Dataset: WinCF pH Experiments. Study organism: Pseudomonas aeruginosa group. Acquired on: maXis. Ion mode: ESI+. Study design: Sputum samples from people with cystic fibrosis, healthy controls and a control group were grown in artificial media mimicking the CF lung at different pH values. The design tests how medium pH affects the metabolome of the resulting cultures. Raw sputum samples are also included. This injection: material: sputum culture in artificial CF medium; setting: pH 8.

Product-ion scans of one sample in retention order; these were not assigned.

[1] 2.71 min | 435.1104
• 400.6896(12)
• 392.6961(13)
• 321.0369(13)
• 318.1372(14)
• 305.0497(13)
• 297.1921(13)
• 286.1625(12)
• 284.0848(14)
• 258.9713(14)
• 256.1346(13)
• 216.0874(49)
• 212.1087(14)
• 163.0560(17)
• 137.0631(25)
• 136.0609(100)
• 126.0668(27)
• 124.0887(16)
• 81.0288(24)

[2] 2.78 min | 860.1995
• 858.3586(13)
• 744.1674(13)
• 584.8951(14)
• 542.1181(13)
• 483.0819(13)
• 398.1835(12)
• 357.0108(12)
• 306.0475(12)
• 305.0569(55)
• 257.1261(12)
• 235.9201(16)
• 225.0841(13)
• 208.0839(12)
• 161.0606(33)
• 152.0593(12)
• 137.0633(23)
• 136.0605(100)
• 81.0325(16)

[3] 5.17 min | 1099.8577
• 779.1783(2)
• 563.8960(7)
• 562.8980(13)
• 561.8988(5)
• 560.8986(10)
• 559.9490(4)
• 558.9536(4)
• 557.9758(2)
• 544.9055(8)
• 544.3459(2)
• 543.9150(14)
• 542.9120(52)
• 541.9173(24)
• 540.9131(100)
• 539.9178(10)
• 538.9160(44)
• 378.9378(4)
• 339.1703(3)

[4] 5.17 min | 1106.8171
• 566.9001(39)
• 565.8998(20)
• 564.8960(80)
• 563.8963(34)
• 562.8977(100)
• 561.8995(18)
• 560.9006(34)
• 544.9136(25)
• 543.9129(41)
• 542.9148(38)
• 541.9210(31)
• 540.9081(31)
• 394.9597(16)
• 383.6779(15)
• 378.9506(20)
• 376.9427(21)
• 361.8957(13)
• 242.8155(12)

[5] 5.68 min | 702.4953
• 582.4073(9)
• 568.1472(7)
• 551.0173(6)
• 516.9700(7)
• 415.2083(6)
• 361.3582(7)
• 316.3390(6)
• 310.1051(7)
• 303.2244(11)
• 289.2929(29)
• 288.2905(100)
• 285.1953(8)
• 270.2661(7)
• 259.7176(6)
• 168.9363(6)
• 147.0636(6)
• 120.0914(6)
• 119.0849(6)

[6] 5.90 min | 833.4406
• 776.0116(11)
• 754.3365(11)
• 751.2495(11)
• 611.0251(11)
• 446.1462(11)
• 439.1984(22)
• 438.1949(21)
• 437.1947(100)
• 419.2343(17)
• 333.4064(12)
• 333.3266(12)
• 282.9739(13)
• 259.1637(12)
• 184.0730(52)
• 182.9289(11)
• 142.9608(12)
• 119.0849(14)
• 72.9959(14)

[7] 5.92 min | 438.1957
• 438.2018(100)
• 414.2204(50)
• 370.2741(47)
• 338.2152(51)
• 319.2025(49)
• 298.2905(64)
• 240.9665(54)
• 237.1034(52)
• 228.1417(61)
• 212.1063(50)
• 183.0340(47)
• 140.0713(48)
• 139.1130(53)
• 120.0240(53)
• 114.0652(58)
• 112.1098(49)
• 107.0844(51)
• 97.0970(58)

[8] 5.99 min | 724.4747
• 659.2759(8)
• 622.2556(8)
• 566.3156(7)
• 489.1743(8)
• 487.1716(8)
• 439.1951(10)
• 438.1974(38)
• 437.1926(100)
• 415.2138(8)
• 394.3060(10)
• 336.2184(7)
• 312.9297(8)
• 311.1775(8)
• 303.2419(8)
• 275.1641(7)
• 209.1435(8)
• 199.1664(9)
• 142.9354(8)

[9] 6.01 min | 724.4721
• 629.5457(7)
• 593.1592(7)
• 541.1234(8)
• 439.1980(11)
• 438.1958(25)
• 437.1931(100)
• 347.1492(8)
• 341.1972(7)
• 335.2202(12)
• 327.2575(9)
• 288.2914(10)
• 285.9882(7)
• 243.0506(9)
• 241.1577(7)
• 204.0917(8)
• 177.1149(7)
• 135.0032(7)
• 86.0940(8)

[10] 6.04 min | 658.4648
• 609.3953(9)
• 480.1853(12)
• 438.2029(12)
• 437.2563(8)
• 437.1869(13)
• 405.0793(10)
• 361.1921(8)
• 360.0182(9)
• 341.1201(11)
• 288.2922(12)
• 259.1574(8)
• 246.2687(9)
• 245.2698(24)
• 244.2635(100)
• 226.2488(16)
• 146.0602(10)
• 133.0631(8)
• 119.0828(11)

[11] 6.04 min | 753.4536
• 605.2314(15)
• 587.0220(17)
• 578.2654(16)
• 439.1945(22)
• 438.3169(16)
• 438.1944(32)
• 437.2632(14)
• 437.1938(100)
• 437.0942(16)
• 422.1549(16)
• 409.1704(20)
• 339.2529(19)
• 306.0719(17)
• 280.1423(16)
• 251.1213(14)
• 240.2664(15)
• 140.0712(16)
• 119.0828(15)

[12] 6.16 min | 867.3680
• 572.1112(3)
• 567.2197(3)
• 540.4491(3)
• 456.1753(5)
• 455.2451(3)
• 455.1708(13)
• 454.3126(4)
• 454.2229(4)
• 454.1709(30)
• 453.1674(100)
• 438.1917(4)
• 437.1907(13)
• 426.1345(3)
• 422.8907(3)
• 415.2214(4)
• 313.2746(5)
• 294.2054(3)
• 98.9826(3)

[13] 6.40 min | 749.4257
• 605.5493(17)
• 454.1765(8)
• 445.7896(8)
• 439.2135(9)
• 438.1954(12)
• 437.1926(100)
• 339.2415(16)
• 335.2168(15)
• 332.3186(12)
• 304.1725(8)
• 299.2592(8)
• 269.2182(8)
• 217.0739(8)
• 184.0750(8)
• 142.9489(8)
• 131.0688(9)
• 119.0832(9)
• 82.8747(10)

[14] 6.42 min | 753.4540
• 749.4259(6)
• 551.1390(6)
• 495.1229(6)
• 440.8760(6)
• 439.2011(9)
• 438.1943(31)
• 437.1922(100)
• 422.2775(7)
• 419.1950(6)
• 341.2083(6)
• 340.2520(10)
• 339.2503(15)
• 338.2442(10)
• 303.1230(7)
• 213.1468(6)
• 197.0957(6)
• 184.0721(10)
• 144.0610(6)

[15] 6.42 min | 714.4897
• 580.3227(12)
• 577.5052(15)
• 575.4995(22)
• 455.0540(12)
• 438.2019(19)
• 437.1898(38)
• 415.2124(15)
• 317.3236(11)
• 316.3303(13)
• 316.1201(12)
• 300.2928(16)
• 287.9919(13)
• 283.0209(11)
• 282.2785(100)
• 211.2043(11)
• 199.1691(13)
• 184.0699(20)
• 135.0841(11)

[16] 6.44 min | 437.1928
• 437.1891(100)
• 419.3492(9)
• 305.1299(7)
• 303.1232(15)
• 283.1511(8)
• 267.2873(7)
• 259.1220(10)
• 242.2855(9)
• 237.1091(9)
• 225.0086(7)
• 216.1696(8)
• 210.0238(8)
• 194.9664(7)
• 175.1072(9)
• 140.0663(7)
• 120.0884(11)
• 119.0176(8)
• 92.0612(8)

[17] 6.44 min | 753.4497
• 664.1890(9)
• 453.1731(10)
• 438.1936(21)
• 437.1914(100)
• 436.4915(10)
• 363.2347(10)
• 349.2224(11)
• 340.2586(16)
• 339.2483(32)
• 338.2388(11)
• 337.2327(10)
• 337.1667(10)
• 335.2232(17)
• 305.7552(10)
• 277.1854(9)
• 219.1375(9)
• 184.1002(10)
• 184.0727(22)

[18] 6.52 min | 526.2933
• 391.2097(9)
• 385.2766(19)
• 352.2878(12)
• 340.2953(18)
• 339.2911(100)
• 293.1630(10)
• 265.2638(13)
• 231.0786(10)
• 185.0776(24)
• 184.0715(38)
• 184.0143(12)
• 173.0181(14)
• 172.1217(9)
• 137.0947(11)
• 125.0964(20)
• 105.0719(11)
• 98.9786(14)
• 95.0938(9)

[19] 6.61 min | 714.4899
• 577.5211(24)
• 575.5046(19)
• 438.1923(15)
• 437.1946(25)
• 415.1797(15)
• 374.2551(13)
• 364.1223(17)
• 317.3209(24)
• 316.3196(45)
• 295.9502(13)
• 283.2825(21)
• 282.2771(100)
• 259.0967(15)
• 253.3060(13)
• 179.7863(12)
• 147.0638(13)
• 136.9527(16)
• 97.0793(15)

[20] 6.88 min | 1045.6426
• 1043.7031(20)
• 871.3668(5)
• 544.3322(8)
• 525.2965(10)
• 524.3682(6)
• 524.3007(14)
• 523.3582(22)
• 522.4198(13)
• 522.3539(100)
• 506.2776(7)
• 370.1442(7)
• 340.2977(6)
• 339.2928(6)
• 320.1161(6)
• 185.0785(6)
• 184.0727(38)
• 129.0966(6)
• 104.1055(7)

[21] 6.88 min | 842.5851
• 564.8363(5)
• 562.2739(5)
• 546.3456(7)
• 546.2791(14)
• 545.3442(27)
• 544.3377(100)
• 543.1885(5)
• 486.2650(6)
• 485.2622(23)
• 369.7390(5)
• 340.2877(5)
• 304.7105(5)
• 260.0481(5)
• 224.0232(5)
• 207.9953(5)
• 184.0747(13)
• 146.9799(18)
• 83.0903(6)

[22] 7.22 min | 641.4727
• 465.2400(8)
• 365.2216(8)
• 365.1388(10)
• 345.2487(9)
• 344.2273(10)
• 343.2230(100)
• 342.7752(8)
• 321.2411(16)
• 307.2597(9)
• 295.2263(9)
• 281.2454(16)
• 263.2317(12)
• 243.2868(8)
• 215.1108(8)
• 199.1472(8)
• 158.9956(9)
• 133.1140(9)
• 123.0793(9)

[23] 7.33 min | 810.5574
• 810.5466(13)
• 551.5136(13)
• 546.3580(16)
• 526.2875(17)
• 482.3182(23)
• 341.2952(15)
• 327.2044(13)
• 313.6727(16)
• 301.1387(14)
• 293.2155(16)
• 291.2345(20)
• 247.2071(21)
• 210.1167(13)
• 185.0812(21)
• 184.0743(100)
• 133.0862(45)
• 121.0675(15)
• 89.0637(15)

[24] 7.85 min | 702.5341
• 659.2916(17)
• 504.3109(23)
• 503.3074(44)
• 487.0747(14)
• 405.2539(14)
• 378.2768(15)
• 350.2762(19)
• 304.2626(17)
• 240.1462(13)
• 221.1403(13)
• 204.0888(13)
• 184.0723(100)
• 177.1137(28)
• 175.0311(15)
• 167.1763(15)
• 134.0832(13)
• 133.0858(34)
• 89.0575(49)

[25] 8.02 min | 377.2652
• 362.2951(62)
• 291.1674(50)
• 265.1671(59)
• 231.1684(60)
• 225.1304(45)
• 215.0688(59)
• 209.1046(55)
• 199.1040(62)
• 195.0902(100)
• 184.0648(47)
• 182.0846(49)
• 177.0641(48)
• 155.1433(72)
• 147.1163(60)
• 131.1095(58)
• 121.0603(49)
• 101.0697(59)
• 89.0571(49)

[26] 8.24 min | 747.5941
• 607.5551(4)
• 606.6588(4)
• 606.5541(13)
• 605.5492(36)
• 604.5323(4)
• 603.5338(5)
• 578.5285(4)
• 343.2281(4)
• 313.2716(4)
• 297.2586(5)
• 237.1130(4)
• 204.0937(5)
• 186.0864(4)
• 185.0774(6)
• 184.0732(100)
• 139.0594(4)
• 123.1367(4)
• 95.0823(4)

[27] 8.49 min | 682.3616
• 679.4183(30)
• 638.3062(18)
• 637.3000(23)
• 582.2390(17)
• 581.2346(21)
• 437.2479(12)
• 378.3073(12)
• 372.2539(12)
• 356.2322(12)
• 353.2632(35)
• 352.2560(26)
• 351.2490(100)
• 349.2715(20)
• 319.2661(19)
• 305.2428(13)
• 254.1639(12)
• 184.0723(49)
• 104.9149(12)

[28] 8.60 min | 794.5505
• 659.2863(23)
• 653.4385(18)
• 636.5302(23)
• 635.5271(32)
• 619.5068(16)
• 618.5186(19)
• 617.5056(22)
• 535.4333(47)
• 508.5409(22)
• 495.4339(17)
• 495.3964(20)
• 477.3054(15)
• 345.2921(16)
• 310.3135(18)
• 185.0748(32)
• 184.0721(100)
• 127.0043(15)
• 83.0828(15)

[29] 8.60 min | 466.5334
• 466.5332(100)
• 464.2991(6)
• 448.3908(7)
• 417.9947(8)
• 417.3081(8)
• 364.2848(6)
• 324.2936(7)
• 280.1585(7)
• 256.2596(6)
• 231.1204(7)
• 211.0967(7)
• 209.1632(9)
• 147.1286(8)
• 136.0606(6)
• 126.1053(6)
• 121.1021(9)
• 98.0216(8)
• 96.0770(7)

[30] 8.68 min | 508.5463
• 508.5458(100)
• 413.3355(4)
• 400.3372(4)
• 359.3329(4)
• 321.2734(4)
• 299.7105(5)
• 284.2957(5)
• 257.1555(4)
• 256.2650(9)
• 230.1431(4)
• 211.1033(4)
• 209.1123(4)
• 184.0746(5)
• 161.0904(5)
• 136.0704(5)
• 118.0809(4)
• 101.0702(4)
• 88.0511(4)

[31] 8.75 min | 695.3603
• 660.2928(30)
• 659.2856(100)
• 638.3105(33)
• 637.3047(82)
• 582.2463(33)
• 581.2434(68)
• 549.5150(11)
• 525.1802(21)
• 469.1165(11)
• 419.3176(10)
• 380.2086(10)
• 372.2933(11)
• 370.3775(10)
• 337.2910(10)
• 233.2229(10)
• 184.0732(69)
• 162.1060(10)
• 86.1033(12)

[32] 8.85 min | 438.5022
• 438.5026(100)
• 361.3305(13)
• 334.1586(14)
• 327.3161(13)
• 326.3074(25)
• 322.3213(12)
• 283.1663(15)
• 261.2194(14)
• 244.1398(14)
• 235.1790(14)
• 173.0358(18)
• 156.1458(14)
• 135.1199(14)
• 128.0574(12)
• 113.0167(13)
• 101.0701(13)
• 99.1013(15)
• 99.0528(13)

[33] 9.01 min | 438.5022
• 438.5034(100)
• 436.3505(8)
• 358.3278(8)
• 350.3007(7)
• 326.3159(11)
• 309.1432(7)
• 295.1502(8)
• 246.9053(8)
• 239.2444(7)
• 219.2111(7)
• 199.1017(7)
• 184.0763(7)
• 178.1613(12)
• 177.0566(8)
• 140.0617(7)
• 135.1256(8)
• 132.0789(8)
• 91.0550(8)

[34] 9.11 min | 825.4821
• 825.4889(31)
• 823.6404(27)
• 822.6356(35)
• 808.6532(16)
• 726.5626(23)
• 725.5629(34)
• 648.4666(20)
• 552.5038(15)
• 551.5004(16)
• 494.5640(23)
• 313.2776(18)
• 306.9785(18)
• 305.9816(60)
• 268.0223(16)
• 265.9922(13)
• 264.2685(13)
• 185.0766(13)
• 184.0730(100)

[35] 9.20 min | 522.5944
• 522.5961(100)
• 519.4313(7)
• 431.3281(7)
• 425.4160(7)
• 383.3524(7)
• 270.2780(9)
• 264.2651(16)
• 255.0773(7)
• 240.2354(7)
• 212.0800(9)
• 195.1192(8)
• 187.1416(8)
• 184.0723(13)
• 174.1563(7)
• 147.1142(8)
• 97.1007(7)
• 95.0432(8)
• 86.0608(7)

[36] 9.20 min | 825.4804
• 825.4816(17)
• 823.6415(22)
• 822.6453(21)
• 762.3723(8)
• 725.5545(11)
• 645.4794(12)
• 551.5084(9)
• 530.2425(8)
• 504.5128(8)
• 423.3485(9)
• 327.2717(9)
• 305.9830(38)
• 305.2862(8)
• 283.9971(11)
• 246.9022(9)
• 217.0842(8)
• 206.0529(9)
• 184.0724(100)

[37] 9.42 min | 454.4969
• 454.5008(100)
• 452.5168(18)
• 450.5449(21)
• 436.4880(13)
• 375.3448(13)
• 373.3479(13)
• 352.3613(13)
• 258.2781(19)
• 254.2863(23)
• 253.2616(14)
• 240.2633(15)
• 226.2515(20)
• 212.2365(15)
• 198.2220(15)
• 186.0583(15)
• 123.1142(13)
• 105.0705(16)
• 97.1028(15)

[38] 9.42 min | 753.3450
• 750.6017(7)
• 717.6100(7)
• 697.4705(7)
• 695.5104(11)
• 694.5369(8)
• 520.2976(8)
• 458.1632(7)
• 307.2206(12)
• 271.1558(7)
• 247.1617(7)
• 186.0763(7)
• 185.0778(7)
• 184.0728(100)
• 146.9776(8)
• 140.0641(7)
• 138.0622(7)
• 101.0689(9)
• 99.0873(7)

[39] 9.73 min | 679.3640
• 676.5187(27)
• 675.5172(31)
• 643.2960(29)
• 636.3292(17)
• 621.3082(53)
• 566.2493(30)
• 565.2535(38)
• 511.1906(21)
• 510.1912(40)
• 509.1898(100)
• 453.1208(26)
• 398.3395(18)
• 367.3089(17)
• 361.1782(19)
• 335.1795(39)
• 279.1148(25)
• 241.1943(17)
• 120.0113(17)

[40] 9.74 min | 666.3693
• 623.3152(11)
• 622.3139(31)
• 621.3124(100)
• 566.2545(11)
• 565.2487(28)
• 525.4751(9)
• 524.4781(9)
• 523.4675(25)
• 510.1960(15)
• 509.1865(42)
• 454.1272(11)
• 453.1180(8)
• 433.1506(12)
• 335.1749(14)
• 279.1118(18)
• 271.2070(17)
• 215.1453(13)
• 213.1574(7)

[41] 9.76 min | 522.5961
• 522.5973(100)
• 520.5898(7)
• 501.5135(8)
• 493.5414(8)
• 464.5213(7)
• 405.2880(10)
• 311.3181(7)
• 311.2865(11)
• 270.3138(7)
• 266.2782(7)
• 244.0437(7)
• 242.2892(9)
• 223.1731(8)
• 184.0700(7)
• 140.0747(7)
• 119.0852(7)
• 119.0461(7)
• 84.0790(7)

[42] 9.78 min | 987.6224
• 661.3055(6)
• 646.3150(6)
• 646.0587(6)
• 645.3066(18)
• 644.2957(52)
• 643.2932(100)
• 622.3145(9)
• 621.3125(14)
• 494.5693(5)
• 482.5316(10)
• 369.2570(6)
• 368.3493(7)
• 368.3170(8)
• 367.3222(21)
• 367.2848(6)
• 367.2063(8)
• 365.2304(15)
• 363.2600(6)

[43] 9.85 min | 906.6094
• 627.5428(14)
• 623.3254(14)
• 622.3106(62)
• 621.3088(100)
• 565.2480(34)
• 494.5709(20)
• 305.9737(15)
• 291.2285(16)
• 289.1797(23)
• 288.2873(17)
• 287.1894(15)
• 286.3083(27)
• 286.1395(13)
• 284.2915(15)
• 283.9981(13)
• 283.1829(13)
• 184.0679(26)
• 166.0977(16)

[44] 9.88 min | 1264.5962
• 1264.5905(6)
• 782.5601(3)
• 684.3143(3)
• 647.4962(4)
• 646.2878(3)
• 645.2988(12)
• 644.2939(63)
• 643.5302(4)
• 643.2910(100)
• 641.3422(4)
• 639.3424(6)
• 638.3281(6)
• 624.3227(5)
• 623.3181(21)
• 622.3131(28)
• 621.3109(38)
• 566.2494(3)
• 449.3938(3)

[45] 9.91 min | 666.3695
• 623.3164(8)
• 622.3155(40)
• 621.3117(100)
• 566.2484(10)
• 565.2474(22)
• 510.1880(13)
• 509.1878(46)
• 454.1227(6)
• 453.1243(14)
• 433.1555(15)
• 336.1799(6)
• 335.1779(18)
• 279.1146(12)
• 271.2060(13)
• 241.1983(6)
• 223.0521(9)
• 215.1431(6)
• 159.0802(5)

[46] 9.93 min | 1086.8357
• 805.5613(14)
• 783.5635(14)
• 740.5408(19)
• 717.5215(24)
• 621.3383(15)
• 577.5306(18)
• 575.5009(15)
• 524.2012(14)
• 491.2924(15)
• 473.3263(24)
• 469.6644(21)
• 469.5222(14)
• 468.3514(17)
• 467.5364(72)
• 466.5347(100)
• 463.3400(24)
• 452.4173(15)
• 281.0488(14)

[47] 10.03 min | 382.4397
• 382.4402(100)
• 362.1273(13)
• 323.2365(15)
• 305.1452(12)
• 284.3110(17)
• 242.8068(14)
• 223.2330(14)
• 218.1216(16)
• 214.2557(20)
• 189.1657(13)
• 147.1173(13)
• 137.1324(12)
• 127.0027(13)
• 121.0939(16)
• 111.0854(14)
• 109.1005(28)
• 107.0848(14)
• 95.0813(14)

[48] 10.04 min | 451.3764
• 436.4886(98)
• 422.3476(65)
• 409.3399(55)
• 405.3720(61)
• 340.8931(64)
• 308.3358(56)
• 301.2885(52)
• 288.1375(70)
• 283.2087(63)
• 255.2557(54)
• 242.2892(69)
• 240.2305(100)
• 226.2503(69)
• 198.2195(68)
• 160.1103(61)
• 149.0643(52)
• 95.0473(83)
• 89.0594(53)

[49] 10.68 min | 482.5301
• 482.5309(100)
• 480.5490(54)
• 465.5214(3)
• 464.5186(17)
• 352.3922(3)
• 287.3215(3)
• 286.3094(5)
• 282.3168(6)
• 259.2766(5)
• 258.2802(8)
• 255.2891(5)
• 254.2848(20)
• 240.2656(9)
• 226.2515(8)
• 212.2427(3)
• 166.1194(3)
• 105.0659(5)
• 101.0722(4)

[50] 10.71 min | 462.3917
• 462.3974(100)
• 460.3836(48)
• 459.3818(63)
• 430.3390(45)
• 420.3424(96)
• 327.1252(42)
• 256.1936(40)
• 214.2543(40)
• 210.0791(43)
• 199.0713(44)
• 185.1244(43)
• 175.1472(45)
• 169.1616(46)
• 167.1510(43)
• 135.1167(43)
• 121.0696(52)
• 101.0662(41)
• 97.1030(48)

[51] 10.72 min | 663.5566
• 663.5572(12)
• 661.6169(6)
• 609.4916(8)
• 608.4857(29)
• 607.4800(43)
• 553.4216(14)
• 552.4188(50)
• 551.4129(69)
• 551.3475(6)
• 497.3431(10)
• 496.3419(43)
• 495.4265(6)
• 495.3423(100)
• 440.2736(17)
• 439.2684(26)
• 384.1953(6)
• 383.1954(7)
• 214.1825(6)

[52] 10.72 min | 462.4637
• 462.4690(100)
• 459.5361(16)
• 445.4310(19)
• 445.3681(17)
• 421.4042(27)
• 420.4148(31)
• 416.4319(19)
• 355.3518(18)
• 251.1352(19)
• 237.1463(16)
• 235.1148(19)
• 226.1953(18)
• 177.1636(16)
• 171.1872(21)
• 147.1445(20)
• 133.0518(18)
• 119.0992(17)
• 107.1010(33)

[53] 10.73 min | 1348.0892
• 1348.0872(16)
• 760.6976(6)
• 758.6938(5)
• 688.5444(4)
• 687.5424(9)
• 686.5408(52)
• 686.4521(4)
• 685.6556(9)
• 685.5417(100)
• 681.5859(6)
• 680.5864(11)
• 666.5693(5)
• 665.5624(30)
• 664.5616(56)
• 663.5533(65)
• 608.4876(7)
• 552.4203(5)
• 184.1210(5)

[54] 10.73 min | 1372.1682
• 782.6874(4)
• 758.6906(2)
• 711.6226(4)
• 711.2603(2)
• 710.6309(19)
• 709.7011(2)
• 709.6244(59)
• 708.6197(100)
• 707.0304(2)
• 705.7307(2)
• 665.5529(2)
• 664.5594(11)
• 663.6358(4)
• 663.5594(13)
• 576.1154(2)
• 489.4481(2)
• 269.9228(2)
• 184.0994(2)

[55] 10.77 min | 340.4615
• 296.2437(81)
• 279.1947(60)
• 237.1856(48)
• 216.2045(42)
• 215.2117(35)
• 214.1688(39)
• 213.1720(48)
• 189.2207(34)
• 177.1749(40)
• 166.1448(53)
• 165.8707(45)
• 158.2030(40)
• 139.1535(39)
• 133.1456(46)
• 130.1618(63)
• 116.1397(100)
• 102.1233(43)
• 81.0910(39)

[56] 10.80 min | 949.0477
• 782.8060(14)
• 685.6401(12)
• 665.6652(17)
• 664.6636(74)
• 663.6593(100)
• 609.5911(9)
• 608.5786(21)
• 607.5768(48)
• 556.4197(8)
• 552.4927(13)
• 551.4996(22)
• 494.7176(16)
• 351.0949(8)
• 291.3176(13)
• 290.2674(10)
• 289.2636(10)
• 285.2179(8)
• 113.9223(7)

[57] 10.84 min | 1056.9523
• 782.6739(2)
• 685.5350(3)
• 664.5598(7)
• 663.5530(19)
• 607.4802(4)
• 396.4852(4)
• 396.4073(5)
• 395.4099(32)
• 394.4063(100)
• 393.3404(2)
• 282.2612(5)
• 184.0982(2)
• 156.1594(2)

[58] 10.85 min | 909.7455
• 686.5428(6)
• 685.5408(9)
• 665.5585(7)
• 607.4706(7)
• 366.2100(6)
• 283.0606(7)
• 249.2301(7)
• 249.1729(28)
• 248.2070(29)
• 247.2032(100)
• 246.2749(9)
• 246.1648(7)
• 245.2015(8)
• 245.1351(6)
• 244.1915(12)
• 244.1572(11)
• 125.1042(6)
• 124.1058(39)

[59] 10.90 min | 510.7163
• 510.7158(93)
• 508.8352(4)
• 508.7375(100)
• 492.7994(5)
• 492.6993(14)
• 467.5296(8)
• 467.4736(5)
• 465.6591(5)
• 464.6658(6)
• 449.4577(7)
• 431.4377(6)
• 369.1788(4)
• 279.3366(5)
• 255.3110(4)
• 241.2962(6)
• 203.1553(4)
• 172.1819(5)
• 121.1351(5)

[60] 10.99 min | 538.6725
• 538.6726(100)
• 536.7070(20)
• 536.6569(62)
• 520.6596(15)
• 520.6129(13)
• 518.6288(16)
• 494.5984(12)
• 298.3214(13)
• 283.3235(24)
• 282.3182(38)
• 281.3417(15)
• 264.3098(51)
• 254.3212(34)
• 253.3179(13)
• 250.2598(13)
• 227.2288(12)
• 127.1092(15)
• 95.0657(12)

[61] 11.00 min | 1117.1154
• 806.6768(50)
• 782.6790(61)
• 770.6806(45)
• 709.6304(48)
• 708.6073(61)
• 685.5402(70)
• 664.5505(65)
• 663.5554(100)
• 558.2708(44)
• 456.4576(66)
• 455.4559(49)
• 452.6523(48)
• 452.5485(61)
• 450.4614(45)
• 449.3872(45)
• 279.1947(43)
• 258.3230(45)
• 184.1022(82)

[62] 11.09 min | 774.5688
• 774.5709(11)
• 772.8668(8)
• 772.6262(9)
• 663.4433(5)
• 633.5834(7)
• 532.4329(5)
• 515.0149(5)
• 495.5742(12)
• 494.5638(22)
• 438.3750(5)
• 340.2798(5)
• 307.1961(5)
• 185.0766(5)
• 184.0727(100)
• 164.0070(5)
• 155.0125(6)
• 125.0013(5)
• 101.0721(6)

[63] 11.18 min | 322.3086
• 322.3092(100)
• 320.2580(6)
• 293.2648(7)
• 281.1346(6)
• 279.1384(6)
• 276.1408(6)
• 236.1950(6)
• 223.2054(6)
• 208.1786(6)
• 201.0418(7)
• 165.0948(7)
• 160.1176(6)
• 138.0931(7)
• 136.0538(8)
• 110.0609(7)
• 109.1014(8)
• 107.0823(7)
• 98.0571(6)

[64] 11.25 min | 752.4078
• 750.5150(7)
• 749.6100(7)
• 748.8608(7)
• 713.3948(8)
• 712.3909(11)
• 711.3823(40)
• 710.3864(31)
• 709.3854(100)
• 697.4662(8)
• 611.5474(9)
• 596.5419(7)
• 573.4747(8)
• 466.5494(7)
• 454.5097(7)
• 395.4536(7)
• 361.3189(7)
• 184.0736(57)
• 146.9830(13)

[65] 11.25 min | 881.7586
• 881.7569(100)
• 879.7388(62)
• 877.7301(25)
• 626.5505(20)
• 579.5382(29)
• 578.5225(26)
• 523.4648(21)
• 495.5706(23)
• 494.5669(24)
• 482.5344(21)
• 313.2727(29)
• 306.9808(22)
• 305.9835(32)
• 285.2372(26)
• 285.0001(27)
• 283.9947(22)
• 257.2054(29)
• 184.0740(34)

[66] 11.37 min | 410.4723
• 410.4724(100)
• 408.3622(12)
• 394.3939(6)
• 322.3149(8)
• 273.0980(8)
• 242.2865(8)
• 186.2244(7)
• 173.0883(7)
• 158.0672(6)
• 142.1212(7)
• 133.1037(6)
• 128.0914(7)
• 128.0162(6)
• 111.1156(6)
• 101.0703(7)
• 95.0816(7)
• 83.0796(8)
• 49.0414(6)

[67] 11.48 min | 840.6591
• 838.6938(14)
• 664.6312(15)
• 663.6385(16)
• 662.6522(17)
• 644.6323(13)
• 494.5633(21)
• 482.5326(16)
• 410.2236(16)
• 409.2231(18)
• 336.1488(30)
• 298.1063(21)
• 297.0989(41)
• 281.0900(15)
• 280.0906(14)
• 279.0849(58)
• 278.2861(13)
• 264.2694(33)
• 184.0740(100)

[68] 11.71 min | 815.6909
• 815.6927(12)
• 813.6947(7)
• 796.6678(7)
• 657.6273(6)
• 656.6144(7)
• 638.6123(9)
• 635.6211(7)
• 634.6106(7)
• 617.6093(6)
• 616.6036(14)
• 494.5620(11)
• 282.2797(7)
• 265.2697(9)
• 264.2694(29)
• 252.2672(13)
• 186.0789(7)
• 185.0769(7)
• 184.0733(100)

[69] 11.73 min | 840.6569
• 840.6544(17)
• 838.6600(16)
• 837.6656(32)
• 824.6890(21)
• 822.6787(17)
• 662.6391(32)
• 661.6361(17)
• 645.6425(23)
• 644.6277(41)
• 642.6118(19)
• 540.3535(20)
• 539.3669(19)
• 409.2185(25)
• 298.0997(21)
• 297.0975(86)
• 279.0852(100)
• 264.2676(48)
• 184.0721(76)

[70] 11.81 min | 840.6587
• 840.6466(28)
• 837.6603(49)
• 836.6535(24)
• 824.6864(22)
• 822.6774(19)
• 663.6437(17)
• 662.6389(37)
• 645.6323(25)
• 644.6307(29)
• 494.5566(19)
• 298.1033(20)
• 297.0968(100)
• 280.0882(27)
• 279.0869(64)
• 264.2682(54)
• 235.0945(21)
• 207.0982(19)
• 184.0739(32)

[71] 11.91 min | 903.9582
• 837.6513(13)
• 629.5435(7)
• 604.5375(10)
• 603.5365(25)
• 577.5090(8)
• 522.5966(8)
• 508.5695(9)
• 496.5641(7)
• 495.5700(7)
• 494.5648(26)
• 494.5176(8)
• 457.5049(7)
• 454.4975(23)
• 453.4824(41)
• 452.4824(100)
• 410.4253(7)
• 345.2674(7)
• 167.1407(7)

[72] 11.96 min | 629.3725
• 629.3682(100)
• 627.6296(16)
• 627.5464(17)
• 399.2440(17)
• 355.0686(16)
• 343.1945(16)
• 320.2301(20)
• 314.2854(18)
• 313.2720(34)
• 282.2762(16)
• 265.2510(17)
• 235.1975(17)
• 209.1006(15)
• 154.0836(17)
• 124.0905(19)
• 117.0871(15)
• 97.0638(18)
• 83.0849(20)

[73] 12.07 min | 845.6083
• 845.6058(100)
• 843.6592(16)
• 842.6467(14)
• 733.4910(9)
• 662.6426(15)
• 645.6337(13)
• 644.6345(20)
• 632.6317(11)
• 575.5002(9)
• 494.5583(8)
• 298.0985(10)
• 297.0959(32)
• 279.0919(19)
• 264.2688(23)
• 263.1628(9)
• 252.2727(9)
• 184.0747(27)
• 101.0749(8)

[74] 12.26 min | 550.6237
• 550.6256(36)
• 534.5490(9)
• 518.4942(11)
• 508.5404(17)
• 505.4089(8)
• 494.5195(8)
• 400.0881(8)
• 296.3369(7)
• 283.3139(7)
• 282.3152(22)
• 282.2769(15)
• 268.3014(9)
• 264.2661(100)
• 254.2828(11)
• 252.2674(42)
• 234.1516(8)
• 101.0669(11)
• 97.1024(14)
